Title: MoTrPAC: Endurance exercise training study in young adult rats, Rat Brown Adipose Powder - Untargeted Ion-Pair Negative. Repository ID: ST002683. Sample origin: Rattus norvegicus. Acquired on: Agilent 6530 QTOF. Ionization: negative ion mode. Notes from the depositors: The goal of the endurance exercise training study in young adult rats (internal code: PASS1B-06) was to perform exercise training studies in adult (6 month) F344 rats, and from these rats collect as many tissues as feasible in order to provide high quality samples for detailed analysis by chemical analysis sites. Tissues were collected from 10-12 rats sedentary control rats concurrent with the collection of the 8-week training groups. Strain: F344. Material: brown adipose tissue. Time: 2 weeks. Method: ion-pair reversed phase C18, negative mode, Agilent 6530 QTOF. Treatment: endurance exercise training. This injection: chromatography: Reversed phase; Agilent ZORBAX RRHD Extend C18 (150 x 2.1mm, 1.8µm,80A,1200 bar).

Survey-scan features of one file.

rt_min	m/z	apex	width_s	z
14.39	1194.014	3.3e3	34	-
14.39	1160.012	3.3e3	44	-
14.39	1176.010	3.3e3	42	-
14.39	1070.004	3.3e3	38	-
14.39	1005.998	3.3e3	42	-
14.39	1106.009	3.2e3	42	-
14.39	991.996	3.1e3	37	-
14.39	605.033	3.1e3	4	-
14.39	1034.001	3.1e3	40	-
14.39	1023.999	3.1e3	29	1
14.39	965.998	3.0e3	36	-
14.39	951.997	2.9e3	34	-
14.39	774.981	2.6e3	3	-
14.39	1017.000	2.5e3	18	-
14.39	690.006	2.5e3	4	-
14.40	1146.886	4.7e3	11	1
14.40	1136.009	3.5e3	38	-
14.40	977.980	3.3e3	6	1
14.40	1094.008	3.3e3	42	-
14.40	1018.273	3.2e3	7	1
14.40	1058.003	3.1e3	24	-
14.40	1164.989	3.0e3	9	-
14.40	1178.012	2.9e3	39	-
14.40	919.987	2.3e3	11	-
14.40	941.996	2.3e3	39	-
14.42	979.981	9.2e3	42	-
14.42	440.142	6.4e3	6	-
14.42	379.142	5.2e3	8	1
14.42	567.293	4.7e3	5	-
14.42	132.920	4.5e3	57	-
14.42	1092.006	3.9e3	36	-
14.42	1076.005	3.5e3	25	-
14.42	1062.000	3.4e3	37	-
14.42	1040.001	3.3e3	40	-
14.42	1144.011	3.3e3	45	-
14.42	1126.009	3.3e3	38	-
14.42	1068.006	3.3e3	37	-
14.42	1182.011	3.2e3	40	-
14.42	1132.012	3.2e3	28	-
14.42	1013.997	3.1e3	22	-
14.42	1036.005	3.0e3	36	-
14.42	586.305	2.6e3	15	-
14.42	969.999	2.6e3	23	-
14.42	961.994	2.5e3	23	-
14.42	933.994	2.2e3	35	-
14.44	503.297	1.2e4	5	-
14.44	309.142	7.5e3	13	1
14.44	566.289	5.4e3	6	-
14.44	970.218	4.4e3	7	1
14.44	1188.012	3.3e3	36	-
14.44	1152.009	3.0e3	40	-
14.44	1114.010	2.9e3	38	-
14.44	957.998	2.7e3	36	-
14.44	949.990	2.3e3	20	-
14.44	937.990	2.3e3	19	-
14.44	947.995	2.3e3	39	-
14.44	141.012	2.2e3	42	-
14.45	891.964	9.9e3	11	1
14.45	787.220	9.5e3	7	1
14.45	872.194	8.2e3	8	1
14.45	520.268	7.1e3	5	1
14.45	389.294	6.4e3	34	1
14.45	1042.142	5.9e3	7	1
14.45	983.971	5.9e3	27	-
14.45	544.260	4.6e3	35	-
14.45	1127.113	3.8e3	9	1
14.45	1066.002	3.8e3	37	-
14.45	365.220	3.4e3	4	-
14.45	1072.007	3.2e3	37	-
14.45	1130.008	3.2e3	45	-
14.45	987.999	3.2e3	35	-
14.45	1186.012	3.1e3	31	-
14.45	975.998	2.9e3	38	-
14.45	919.995	2.6e3	32	-
14.45	945.996	2.5e3	37	-
14.45	796.492	2.5e3	5	1
14.45	755.422	2.4e3	4	-
14.47	503.362	9.5e3	5	-
14.47	617.272	8.9e3	7	1
14.47	595.290	7.6e3	7	1
14.47	976.945	7.6e3	11	-
14.47	702.246	6.6e3	8	1
14.47	1061.910	6.5e3	8	-
14.47	957.168	6.4e3	7	1
14.47	300.144	3.7e3	10	-
14.47	1118.009	3.1e3	42	-
14.47	1190.013	3.0e3	42	-
14.47	1112.004	2.9e3	19	-
14.47	354.212	2.5e3	6	-
14.47	927.993	2.2e3	23	-
14.48	472.323	4.1e3	8	-
14.48	1104.005	3.5e3	38	-
14.48	1098.005	3.5e3	33	-
14.48	993.998	3.0e3	40	-
14.48	1028.002	2.9e3	39	-
14.48	1018.000	2.5e3	18	-
14.50	494.312	4.6e3	27	-
14.50	794.925	4.1e3	5	-
14.50	1108.008	3.6e3	33	-
14.50	1096.006	3.5e3	39	-
14.50	938.992	2.2e3	22	-
14.50	911.989	2.2e3	30	-
14.52	556.267	2.2e3	8	-
14.53	388.233	7.8e3	5	-
14.53	1066.279	4.0e3	6	1
14.53	291.187	4.0e3	4	-
14.53	399.306	2.5e3	21	-
14.53	967.998	2.3e3	35	-
14.55	564.295	6.1e3	5	-
14.55	809.574	5.9e3	14	-
14.55	868.031	2.8e3	8	-
14.55	498.324	2.5e3	6	-
14.57	974.260	6.2e3	8	1
14.57	581.314	5.0e3	4	1
14.57	283.231	5.0e3	6	-
14.57	334.195	4.2e3	4	-
14.57	685.252	3.0e3	7	-
14.57	1198.022	2.5e3	12	-
14.57	998.254	2.3e3	6	1
14.57	996.240	2.2e3	7	-
14.58	130.939	1.1e4	42	-
14.58	683.237	1.0e4	5	1
14.58	768.213	6.7e3	4	-
14.58	853.187	4.5e3	4	-
14.58	1075.953	4.0e3	6	-
14.58	283.253	3.8e3	10	-
14.58	938.161	2.9e3	3	-
14.58	554.281	2.2e3	33	-
14.60	529.316	1.1e4	5	1
14.60	905.985	7.1e3	9	1
14.60	592.310	3.9e3	5	-
14.60	995.404	3.1e3	4	-
14.62	505.331	8.0e3	6	1
14.62	1070.182	5.9e3	5	-
14.62	518.254	5.8e3	5	-
14.62	990.966	5.3e3	13	-
14.62	652.063	5.1e3	6	-
14.62	280.149	4.6e3	42	-
14.62	494.279	4.3e3	21	-
14.62	737.415	4.2e3	5	-
14.62	767.427	3.5e3	4	-
14.62	527.311	3.1e3	8	-
14.62	1160.927	3.0e3	8	-
14.62	543.352	2.9e3	6	-
14.62	402.281	2.8e3	39	-
14.62	115.917	2.5e3	49	-
14.62	688.205	2.3e3	4	-
14.63	393.160	1.1e4	5	-
14.63	900.232	9.4e3	5	-
14.63	985.208	7.9e3	5	1
14.63	745.447	7.7e3	4	1
14.63	824.531	7.2e3	4	1
14.63	227.195	6.2e3	5	-
14.63	754.500	4.1e3	4	-
14.63	625.330	4.0e3	4	1
14.63	647.309	3.9e3	5	-
14.63	844.925	3.9e3	4	-
14.63	817.262	3.0e3	8	-
14.63	293.172	2.7e3	7	-
14.63	478.136	2.6e3	4	-
14.63	602.316	2.4e3	4	-
14.63	609.309	2.4e3	12	-
14.63	1156.161	2.3e3	8	-
14.63	411.081	2.2e3	4	-
14.65	482.113	8.1e3	5	1
14.65	557.412	7.9e3	4	-
14.65	374.154	4.1e3	5	-
14.65	1064.428	3.5e3	4	1
14.65	364.152	3.2e3	4	-
14.65	752.474	3.1e3	4	-
14.65	979.457	3.1e3	4	1
14.65	565.316	2.8e3	5	-
14.65	570.310	2.7e3	21	-
14.65	612.364	2.6e3	11	-
14.67	621.280	8.2e3	5	-
14.67	323.162	5.5e3	12	-
14.67	954.426	3.0e3	5	-
14.68	646.314	1.1e4	10	-
14.68	470.252	4.2e3	6	-
14.68	328.186	4.0e3	42	-
14.68	569.261	4.0e3	7	-
14.68	143.987	2.2e3	27	-
14.70	1075.976	3.5e3	6	1
14.72	555.342	5.4e3	5	-
14.72	637.348	3.7e3	8	-
14.72	778.465	2.4e3	4	-
14.73	643.289	1.0e4	5	-
14.73	953.446	8.5e3	5	1
14.73	529.291	8.0e3	5	1
14.73	397.226	6.7e3	4	-
14.73	474.264	4.6e3	5	-
14.73	974.290	3.1e3	5	-
14.73	554.302	2.5e3	17	-
14.73	528.474	2.4e3	5	-
14.75	931.464	8.6e3	5	1
14.75	701.291	8.4e3	6	1
14.75	1044.176	7.1e3	4	1
14.75	567.353	5.7e3	6	1
14.75	579.306	5.4e3	6	-
14.75	540.315	5.0e3	7	1
14.75	1038.423	5.0e3	5	1
14.75	441.253	3.9e3	5	-
14.75	1123.398	3.4e3	6	-
14.75	526.315	3.0e3	5	-
14.75	382.130	3.0e3	8	-
14.75	945.480	2.8e3	5	-
14.75	474.343	2.3e3	6	-
14.77	959.198	1.2e4	6	1
14.77	496.311	6.1e3	26	-
14.77	571.854	5.7e3	9	-
14.77	1129.154	5.3e3	4	1
14.77	401.898	5.1e3	9	-
14.77	489.366	4.3e3	10	-
14.77	894.944	3.8e3	5	-
14.77	810.599	2.7e3	35	-
14.77	967.458	2.2e3	5	1
14.78	522.303	8.7e3	6	1
14.78	765.245	8.1e3	5	1
14.78	850.222	6.9e3	5	-
14.78	653.245	6.4e3	5	1
14.78	486.876	5.5e3	8	-
14.78	656.831	4.7e3	8	-
14.78	741.809	4.6e3	8	-
14.78	935.198	4.0e3	4	-
14.78	677.290	3.7e3	4	-
14.78	826.786	3.1e3	8	-
14.78	316.922	2.9e3	16	-
14.78	1046.348	2.9e3	7	-
14.78	911.763	2.8e3	10	-
14.78	675.228	2.4e3	4	-
14.78	1020.173	2.3e3	4	-
14.80	557.428	8.5e3	5	1
14.80	130.944	8.2e3	35	-
14.80	653.300	5.4e3	11	-
14.80	434.238	5.0e3	5	-
14.80	896.340	4.1e3	4	-
14.80	253.217	3.3e3	7	-
14.80	402.261	2.5e3	9	-
14.82	665.095	1.2e4	11	1
14.82	609.256	1.1e4	5	1
14.82	750.072	6.8e3	12	1
14.82	835.049	5.5e3	12	1
14.82	694.235	5.1e3	4	-
14.82	920.026	3.6e3	13	1
14.82	1005.008	3.5e3	6	1
14.82	779.210	3.0e3	5	-
14.82	864.188	2.6e3	10	-
14.82	629.247	2.6e3	4	-
14.82	829.295	2.3e3	7	1
14.82	497.315	2.2e3	20	-
14.83	685.274	3.0e3	6	-
14.83	776.452	2.7e3	4	-
14.83	620.218	2.4e3	5	-
14.83	1013.267	2.3e3	10	-
14.85	670.234	1.1e4	5	1
14.85	531.272	1.0e4	9	1
14.85	651.376	8.8e3	10	1
14.85	552.332	8.8e3	6	1
14.85	407.188	7.9e3	10	1
14.85	869.521	7.6e3	5	-
14.85	673.358	7.4e3	10	1
14.85	755.212	6.5e3	5	-
14.85	848.452	6.1e3	5	1
14.85	535.241	5.3e3	5	-
14.85	758.336	4.8e3	10	1
14.85	471.215	4.8e3	4	-
14.85	295.228	4.7e3	4	-
14.85	933.430	4.1e3	5	-
14.85	605.246	4.0e3	6	-
14.85	843.314	3.9e3	10	1
14.85	592.305	3.4e3	5	-
14.85	954.499	3.1e3	10	-
14.85	1018.408	3.0e3	5	-
14.85	818.500	2.6e3	6	1
14.85	388.180	2.5e3	9	-
14.87	592.251	6.5e3	5	1
14.87	557.385	6.4e3	4	-
14.87	225.186	4.9e3	8	-
14.87	378.159	2.9e3	4	-
14.87	833.467	2.7e3	4	-
14.87	677.231	2.3e3	9	-
14.88	561.256	1.1e4	6	-
14.88	1019.610	5.7e3	4	1
14.88	802.470	5.2e3	6	1
14.88	566.331	4.0e3	7	-
14.88	581.120	3.8e3	11	-
14.88	335.189	3.3e3	4	-
14.88	998.287	2.7e3	8	1
14.90	751.276	1.2e4	6	1
14.90	531.347	9.1e3	6	1
14.90	929.493	8.0e3	6	1
14.90	921.230	5.7e3	5	-
14.90	1014.471	4.0e3	6	-
14.90	1006.207	3.2e3	4	-
14.90	415.354	2.2e3	10	-
14.92	303.234	5.2e3	6	-
14.92	694.233	5.1e3	6	-
14.92	928.290	3.6e3	10	-
14.92	367.216	3.6e3	6	-
14.92	872.453	3.1e3	11	-
14.92	506.350	2.9e3	7	-
14.92	558.291	2.5e3	13	-
14.92	467.311	2.2e3	12	-
14.92	639.410	2.2e3	7	-
14.93	812.456	3.6e3	9	-
14.95	609.256	9.8e3	6	-
14.95	1002.322	9.0e3	6	1
14.95	714.298	6.3e3	5	-
14.95	811.515	5.9e3	5	-
14.95	850.470	5.6e3	5	1
14.95	1026.321	5.6e3	7	1
14.95	892.517	5.3e3	5	-
14.95	435.212	3.8e3	5	-
14.95	706.285	2.9e3	9	-
14.95	884.255	2.5e3	8	-
14.95	944.944	2.2e3	7	-
14.95	740.258	2.2e3	5	-
14.97	945.231	5.8e3	6	1
14.97	483.274	5.6e3	6	-
14.97	953.495	5.0e3	5	-
14.97	840.189	4.5e3	6	-
14.97	482.349	4.4e3	6	-
14.97	485.326	3.7e3	8	-
14.97	870.525	3.6e3	5	-
14.97	986.608	3.5e3	5	-
14.97	205.084	2.8e3	6	-
14.97	1038.472	2.8e3	10	-
14.97	161.093	2.2e3	8	-
14.97	925.166	2.2e3	15	-
14.98	526.293	1.2e4	6	-
14.98	775.276	1.1e4	7	1
14.98	1114.620	1.1e4	5	-
14.98	1148.653	9.9e3	4	1
14.98	860.254	9.8e3	6	1
14.98	687.324	6.5e3	7	1
14.98	684.350	6.2e3	7	-
14.98	1128.588	5.3e3	6	1
14.98	446.287	4.4e3	5	-
14.98	1094.558	4.0e3	4	-
14.98	528.306	3.7e3	8	-
14.98	1001.563	3.7e3	6	-
14.98	1030.209	3.3e3	7	1
14.98	897.481	2.8e3	8	-
14.98	411.245	2.7e3	7	-
14.98	854.500	2.4e3	4	1
15.00	653.291	1.1e4	4	1
15.00	655.422	9.5e3	5	1
15.00	826.222	7.1e3	6	1
15.00	1104.589	4.1e3	5	1
15.00	911.201	3.9e3	6	-
15.00	1143.583	3.4e3	4	-
15.00	383.292	2.5e3	7	-
15.00	970.352	2.2e3	5	-
15.02	1124.652	1.2e4	5	1
15.02	1019.610	1.0e4	5	1
15.02	557.361	9.3e3	5	1
15.02	558.286	6.3e3	4	-
15.02	543.306	6.1e3	6	-
15.02	1175.599	5.4e3	5	1
15.02	620.358	4.1e3	5	-
15.02	1074.316	3.8e3	8	1
15.02	1165.569	3.5e3	5	1
15.02	546.284	3.4e3	7	-
15.02	540.333	3.4e3	6	1
15.03	660.349	1.1e4	6	1
15.03	646.233	5.3e3	6	1
15.03	504.311	4.9e3	5	-
15.03	1080.586	4.8e3	4	1
15.03	1097.678	4.6e3	4	-
15.03	830.501	4.4e3	5	1
15.03	731.210	3.2e3	6	-
15.03	386.237	2.7e3	5	-
15.03	564.337	2.3e3	6	-
15.03	816.485	2.2e3	6	1
15.05	1185.629	1.2e4	5	1
15.05	921.231	1.1e4	6	1
15.05	858.533	9.2e3	5	1
15.05	271.228	7.8e3	5	1
15.05	1006.208	6.6e3	7	1
15.05	557.292	6.3e3	4	-
15.05	943.509	4.6e3	5	1
15.05	1091.185	4.3e3	7	1
15.05	1176.162	3.1e3	7	-
15.07	496.266	7.3e3	5	-
15.07	447.214	5.9e3	5	-
15.07	349.206	4.2e3	5	-
15.07	679.247	2.4e3	4	-
15.08	1050.319	1.1e4	7	1
15.08	433.236	1.0e4	6	1
15.08	496.231	8.5e3	6	-
15.08	251.202	7.9e3	5	-
15.08	604.361	7.6e3	4	-
15.08	1116.636	4.1e3	5	1
15.08	568.252	3.8e3	5	-
15.08	447.249	2.7e3	5	-
15.08	421.205	2.5e3	7	-
15.08	671.353	2.2e3	6	-
15.10	767.260	1.1e4	5	1
15.10	852.238	7.0e3	6	1
15.10	937.215	5.0e3	5	1
